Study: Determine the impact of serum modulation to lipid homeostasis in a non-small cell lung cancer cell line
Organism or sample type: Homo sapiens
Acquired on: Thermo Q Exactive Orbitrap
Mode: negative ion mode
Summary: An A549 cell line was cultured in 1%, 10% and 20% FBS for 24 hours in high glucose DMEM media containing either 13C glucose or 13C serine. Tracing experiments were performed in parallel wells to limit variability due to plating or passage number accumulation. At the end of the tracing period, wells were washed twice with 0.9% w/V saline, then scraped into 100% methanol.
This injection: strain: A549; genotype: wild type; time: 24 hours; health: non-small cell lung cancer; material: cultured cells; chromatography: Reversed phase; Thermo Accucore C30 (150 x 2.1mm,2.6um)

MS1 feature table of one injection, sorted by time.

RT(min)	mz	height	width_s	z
18.52	858.532	1.0e5	4	-
18.52	805.202	8.0e4	7	-
18.52	911.629	7.9e4	6	-
18.52	741.154	7.6e4	10	-
18.52	852.670	7.0e4	5	-
18.53	802.585	2.5e5	9	-
18.53	774.571	2.2e5	11	-
18.53	921.195	2.1e5	136	-
18.53	763.544	2.0e5	6	1
18.53	922.234	1.9e5	141	-
18.53	850.599	1.7e5	10	1
18.53	1084.229	1.7e5	135	-
18.53	605.543	1.5e5	6	-
18.53	603.142	1.1e5	190	-
18.53	853.674	9.3e4	9	-
18.53	297.047	9.2e4	7	-
18.53	795.184	8.3e4	12	-
18.54	799.572	1.8e5	11	-
18.54	847.590	1.7e5	9	1
18.54	855.682	1.1e5	6	-
18.54	909.622	8.5e4	5	-
18.54	1109.732	7.0e4	5	-
18.54	913.635	6.8e4	5	-
18.55	745.186	1.6e5	953	-
18.55	862.541	1.5e5	17	1
18.55	455.411	1.4e5	10	-
18.55	283.264	1.2e5	3	-
18.55	483.442	1.1e5	8	-
18.55	999.260	1.0e5	18	-
18.55	969.586	9.6e4	7	-
18.55	693.521	9.4e4	4	-
18.55	467.447	9.2e4	5	-
18.55	863.573	6.9e4	3	-
18.56	1151.262	2.5e5	83	-
18.56	866.582	2.4e5	7	1
18.56	851.667	2.0e5	11	-
18.56	850.665	1.4e5	11	-
18.56	966.575	1.0e5	5	-
18.56	1173.746	9.4e4	5	-
18.56	1185.235	8.7e4	9	-
18.56	312.172	8.0e4	6	-
18.57	481.463	9.3e4	9	-
18.58	776.555	2.1e5	8	-
18.58	816.584	9.6e4	5	-
18.59	871.656	2.1e5	8	1
18.59	993.254	1.3e5	84	-
18.59	996.396	9.0e4	3	-
18.60	761.178	1.1e5	133	-
18.61	864.633	2.6e5	8	-
18.61	906.631	1.3e5	8	-
18.61	925.598	1.2e5	8	-
18.61	911.650	1.2e5	9	-
18.61	844.569	1.6e5	16	-
18.61	739.584	1.1e5	8	-
18.61	803.204	1.0e5	22	-
18.61	827.565	1.0e5	5	-
18.62	739.605	1.8e5	7	1
18.62	822.575	1.6e5	10	-
18.62	819.532	1.2e5	6	-
18.62	719.133	9.6e4	5	-
18.62	783.146	7.7e4	15	-
18.63	763.586	2.3e5	5	1
18.63	757.566	2.2e5	7	-
18.63	794.207	2.1e5	141	-
18.63	792.523	1.5e5	8	1
18.63	909.642	1.1e5	8	-
18.63	763.613	7.8e4	5	-
18.64	816.523	2.1e5	8	1
18.64	735.571	1.9e5	8	-
18.64	758.569	1.9e5	6	-
18.64	755.559	1.7e5	6	1
18.64	733.564	1.6e5	7	-
18.64	1001.240	1.3e5	83	-
18.64	570.139	7.5e4	5	-
18.65	809.200	1.5e5	150	-
18.65	878.521	1.3e5	6	-
18.65	811.177	1.1e5	17	-
18.65	835.304	1.0e5	3	-
18.65	881.531	9.3e4	6	-
18.65	731.558	7.9e4	6	-
18.66	761.608	2.2e5	9	1
18.66	689.527	1.8e5	7	-
18.66	796.595	1.7e5	10	-
18.66	803.620	1.2e5	9	-
18.66	808.286	1.1e5	4	-
18.66	800.505	1.0e5	5	-
18.66	1141.739	8.6e4	12	-
18.66	1139.225	8.6e4	5	-
18.66	1109.232	8.3e4	15	-
18.66	1063.273	7.3e4	9	-
18.66	1121.282	7.3e4	3	-
18.67	865.226	1.6e5	129	-
18.67	673.185	1.5e5	147	-
18.67	801.615	1.0e5	13	-
18.68	681.173	1.8e5	126	-
18.68	826.504	1.3e5	12	-
18.68	488.119	1.3e5	101	-
18.68	993.195	1.2e5	134	-
18.68	747.163	1.1e5	59	-
18.68	937.664	9.1e4	5	-
18.68	731.169	8.7e4	12	-
18.69	956.201	1.7e5	150	-
18.69	892.187	1.7e5	145	-
18.69	946.612	1.1e5	6	-
18.69	795.184	9.7e4	60	-
18.69	825.192	8.9e4	9	-
18.69	657.080	8.7e4	4	-
18.69	949.227	8.1e4	10	-
18.69	507.122	7.9e4	16	-
18.70	801.212	1.7e5	138	-
18.70	800.609	8.6e4	5	-
18.70	225.025	7.7e4	19	-
18.71	712.533	2.6e5	18	1
18.71	785.609	2.4e5	6	-
18.71	798.583	2.0e5	12	-
18.71	850.507	1.9e5	6	-
18.71	762.551	1.7e5	12	-
18.71	845.571	1.5e5	8	1
18.71	804.522	1.5e5	7	-
18.71	877.168	1.1e5	108	-
18.71	656.162	8.8e4	23	-
18.71	715.543	8.3e4	3	-
18.71	636.132	8.2e4	23	-
18.71	805.203	8.0e4	8	-
18.71	545.157	6.6e4	3	-
18.72	679.192	1.8e5	143	-
18.72	697.164	1.6e5	140	-
18.72	842.560	1.3e5	6	1
18.72	802.524	9.5e4	5	-
18.72	951.243	7.5e4	13	-
18.73	829.541	2.4e5	8	1
18.73	885.213	1.1e5	46	-
18.73	866.472	9.3e4	6	-
18.73	613.127	7.6e4	18	-
18.74	784.605	2.5e5	7	-
18.74	802.599	2.0e5	9	1
18.74	851.527	1.2e5	8	-
18.74	896.504	1.1e5	6	-
18.74	909.195	9.2e4	17	-
18.74	1141.740	6.7e4	8	-
18.75	800.589	1.9e5	10	-
18.75	799.587	1.9e5	9	-
18.75	863.638	1.4e5	22	-
18.75	1121.282	8.9e4	4	-
18.75	879.183	8.4e4	16	-
18.75	809.179	7.8e4	14	-
18.75	1089.226	7.6e4	5	-
18.75	1153.240	7.2e4	6	-
18.76	584.527	1.5e5	5	-
18.76	794.171	7.3e4	8	-
18.77	801.593	1.6e5	8	-
18.77	813.591	9.5e4	7	-
18.77	763.555	9.0e4	9	-
18.77	860.551	7.6e4	4	-
18.78	862.633	2.5e5	29	-
18.78	765.561	1.1e5	10	-
18.78	451.452	1.0e5	6	-
18.78	892.493	7.8e4	6	-
18.79	777.561	7.0e4	3	-
18.79	657.080	6.7e4	7	-
18.79	822.571	6.4e4	5	-
18.79	858.186	5.9e4	4	-
18.80	1109.733	6.3e4	4	-
18.83	773.577	2.2e5	4	-
18.83	411.385	1.4e5	29	-
18.83	944.169	9.8e4	14	-
18.83	1173.748	7.4e4	11	-
18.83	853.581	7.4e4	6	-
18.83	878.522	7.1e4	4	-
18.83	897.186	6.8e4	6	-
18.83	1053.210	5.6e4	4	-
18.84	731.547	1.5e5	5	-
18.84	571.500	9.5e4	8	-
18.84	553.124	7.0e4	9	-
18.84	730.158	7.0e4	4	-
18.84	1025.214	6.6e4	6	-
18.84	961.201	6.5e4	11	-
18.85	800.505	8.0e4	4	-
18.85	885.149	8.0e4	12	-
18.86	880.155	7.2e4	12	-
18.86	677.141	6.4e4	7	-
18.87	862.605	2.1e5	9	1
18.87	765.601	1.9e5	6	-
18.87	853.652	1.6e5	11	1
18.87	715.543	7.6e4	8	-
18.88	741.561	1.4e5	6	-
18.88	795.533	1.0e5	4	-
18.89	792.523	2.4e5	6	1
18.89	757.574	1.7e5	6	1
18.89	818.540	1.5e5	8	1
18.89	821.550	1.0e5	6	-
18.89	803.620	1.0e5	8	-
18.89	906.632	8.0e4	6	-
18.89	733.141	7.8e4	13	-
18.89	563.102	7.6e4	11	-
18.89	925.182	6.5e4	11	-
18.90	827.628	2.4e5	12	-
18.90	739.585	1.5e5	5	-
18.90	731.557	1.1e5	5	-
18.90	738.581	1.0e5	5	-
18.90	807.631	8.8e4	8	-
18.90	654.134	7.6e4	11	-
18.91	754.546	2.7e5	6	1
18.91	733.565	1.5e5	5	-
18.91	425.400	1.3e5	58	-
18.91	835.655	1.3e5	11	-
18.91	1072.197	1.2e5	14	-
18.91	801.613	9.9e4	8	-
18.91	794.172	5.6e4	5	-
18.92	834.651	1.2e5	11	-
18.92	797.600	9.3e4	6	-
18.92	1008.183	8.6e4	13	-
18.93	826.625	1.8e5	12	-
18.93	825.621	1.4e5	14	-
18.93	924.603	1.3e5	11	-
18.93	865.645	1.2e5	11	1
18.93	864.642	9.3e4	11	-
18.94	828.632	2.1e5	11	-
18.94	845.550	2.1e5	6	1
18.94	869.660	1.6e5	11	1
18.94	805.626	1.1e5	9	-
18.94	873.672	9.2e4	9	-
18.94	832.510	8.6e4	4	-
18.95	833.648	2.5e5	12	-
18.95	783.582	2.2e5	7	-
18.95	886.588	1.8e5	11	1
18.95	840.615	1.8e5	14	-
18.95	889.598	1.8e5	10	1
18.95	868.656	1.2e5	10	-
18.95	782.579	1.1e5	5	-
18.95	811.580	1.1e5	11	-
18.96	808.570	1.2e5	7	-
18.96	830.560	1.1e5	8	-
18.96	861.169	7.0e4	11	-
18.97	885.641	2.4e5	12	1
18.97	768.593	2.0e5	14	1
18.97	891.621	1.8e5	9	1
18.97	1012.202	9.1e4	14	-
18.97	948.189	8.5e4	12	-
18.97	821.136	8.5e4	14	-
18.97	915.613	7.4e4	7	-
18.97	925.607	7.0e4	4	-
18.98	693.109	1.0e5	13	-
18.98	798.621	9.5e4	6	-
18.99	1136.210	1.1e5	21	-
18.99	1140.229	9.2e4	15	-
18.99	800.628	7.9e4	4	-
18.99	265.148	6.7e4	6	-
18.99	1167.253	6.6e4	8	-
18.99	882.593	1.2e5	10	-
18.99	797.619	9.3e4	4	-
18.99	796.615	9.3e4	5	-
18.99	757.123	9.0e4	14	-
18.99	629.095	7.0e4	15	-
19.00	871.665	1.6e5	14	1
19.01	803.565	2.1e5	6	-
19.01	817.613	1.7e5	7	-
19.01	736.565	8.5e4	3	-
19.02	795.572	2.0e5	6	1
19.02	663.633	1.3e5	8	-
19.02	633.561	1.2e5	5	-
19.02	777.591	9.7e4	4	-
19.02	780.600	9.1e4	6	-
19.02	465.468	7.2e4	4	-
19.02	1141.741	6.5e4	8	-
19.02	225.025	5.8e4	5	-
19.02	1089.228	5.6e4	4	-
19.03	633.623	2.8e5	8	1
19.03	674.517	2.1e5	6	-
19.03	836.550	1.2e5	9	-
19.03	677.527	9.7e4	5	-
19.03	687.562	8.7e4	5	-
19.03	684.551	8.6e4	4	-
19.03	781.605	8.4e4	5	-
19.03	685.555	7.4e4	4	-
19.03	1121.282	7.1e4	18	-
19.03	801.542	7.0e4	4	-
19.03	570.140	6.3e4	26	-
19.03	859.198	6.0e4	7	-
19.04	779.597	9.6e4	4	-
19.04	741.581	9.1e4	5	-
19.04	745.594	7.2e4	4	-
19.04	782.608	7.0e4	4	-
19.05	841.614	1.7e5	11	-
19.05	798.533	1.3e5	7	-
19.05	739.574	8.6e4	4	-
19.05	778.596	8.5e4	4	-
19.05	721.605	8.4e4	5	-
19.05	833.171	7.0e4	13	-
19.06	764.160	1.5e5	1010	-
19.06	763.531	1.1e5	5	-
19.06	743.588	8.4e4	5	-
19.06	858.186	7.9e4	11	-
19.06	949.228	7.6e4	12	-
19.06	529.053	7.0e4	6	-
19.06	545.158	6.8e4	20	-
19.06	649.145	6.6e4	5	-
19.07	758.493	2.8e5	7	1
19.07	719.597	1.6e5	7	-
19.07	797.585	1.2e5	4	-
19.07	723.610	8.5e4	4	-
19.08	738.549	2.5e5	9	1
19.08	836.511	1.7e5	7	1
19.08	771.610	1.4e5	12	-
19.08	842.619	8.3e4	4	-
19.09	864.620	2.0e5	15	-
19.09	783.651	1.5e5	11	-
19.09	739.593	9.1e4	8	-
19.09	613.127	7.3e4	12	-
19.09	803.203	7.2e4	12	-
19.10	773.618	2.3e5	12	1
19.10	804.650	2.2e5	13	-
19.10	787.665	1.4e5	10	-
19.10	741.560	1.3e5	8	-
19.10	797.548	1.2e5	10	-
19.10	785.514	1.0e5	6	-
19.10	870.631	8.4e4	9	-
19.10	629.158	6.3e4	11	-
19.10	791.677	6.3e4	5	-
19.10	693.110	6.0e4	2	-
19.11	785.658	1.4e5	11	-
19.11	879.182	8.1e4	17	-
19.11	784.590	7.2e4	9	-
19.11	825.192	6.7e4	6	-
19.11	1185.237	6.3e4	4	-
19.11	973.210	6.0e4	6	-
19.11	593.066	5.9e4	6	-
19.12	730.580	1.3e5	15	-
19.12	789.672	1.0e5	8	-
19.12	794.171	7.6e4	12	-
19.12	582.142	7.3e4	4	-
19.12	809.667	7.2e4	9	-
19.12	951.244	7.1e4	8	-
19.12	713.159	6.5e4	5	-
19.12	253.086	6.5e4	14	-
19.12	922.198	6.1e4	5	-
19.13	797.627	2.6e5	15	-
19.13	798.630	2.2e5	14	-
19.13	783.571	1.2e5	5	-
19.13	865.623	1.2e5	14	-
19.13	1141.237	9.3e4	15	-
19.13	808.664	7.9e4	6	-
19.13	816.556	7.8e4	6	-
19.13	507.122	6.7e4	18	-
19.13	784.655	6.6e4	6	-
19.14	859.596	2.0e5	14	-
19.14	776.628	1.7e5	11	-
19.14	781.644	1.7e5	12	1
19.14	829.575	1.1e5	6	-
19.14	677.141	9.4e4	40	-
19.14	491.106	9.3e4	6	-
19.14	831.582	8.7e4	4	-
19.14	225.025	8.2e4	6	-
19.14	847.161	7.8e4	11	-
19.14	509.495	7.8e4	21	-
19.14	812.523	6.9e4	6	-
19.14	999.262	6.8e4	15	-
19.14	805.167	6.3e4	6	-
19.15	769.615	2.0e5	6	-
19.15	813.546	1.6e5	7	1
19.15	834.512	1.0e5	7	-
19.15	876.498	8.4e4	5	-
19.15	827.570	8.0e4	6	-
19.15	656.163	7.4e4	15	-
19.15	553.124	7.1e4	19	-
19.16	886.527	2.6e5	7	1
19.16	889.537	1.4e5	8	1
19.16	845.646	8.1e4	4	-
19.16	825.562	7.5e4	4	-
19.16	730.158	7.1e4	26	-
19.17	820.633	2.0e5	11	-
19.17	811.520	1.8e5	8	-
19.17	913.664	6.2e4	4	-
19.17	465.468	5.9e4	4	-
19.18	705.560	2.3e5	6	1
19.18	861.602	1.5e5	15	-
19.18	835.531	8.2e4	6	-
19.18	908.646	6.2e4	4	-
19.19	884.609	1.2e5	11	-
19.19	717.601	1.1e5	5	-
19.19	789.609	9.4e4	9	-
19.19	713.587	7.0e4	5	-
19.19	844.555	6.6e4	6	-
19.19	741.154	6.0e4	4	-
19.19	911.173	5.2e4	3	-
19.20	715.594	8.6e4	5	-
19.20	677.650	8.0e4	3	-
19.20	848.566	7.6e4	6	-
19.21	880.155	6.3e4	5	-
19.21	593.067	6.1e4	4	-
19.23	751.125	9.9e4	30	-
19.23	495.479	8.3e4	23	-
19.23	769.158	6.3e4	6	-
19.23	511.474	5.5e4	5	-
19.24	563.102	9.3e4	6	-
19.24	801.601	7.8e4	2	-
19.24	925.182	6.9e4	9	-
19.24	1103.240	6.9e4	5	-
19.24	647.638	6.5e4	3	-
19.24	1049.192	6.0e4	4	-
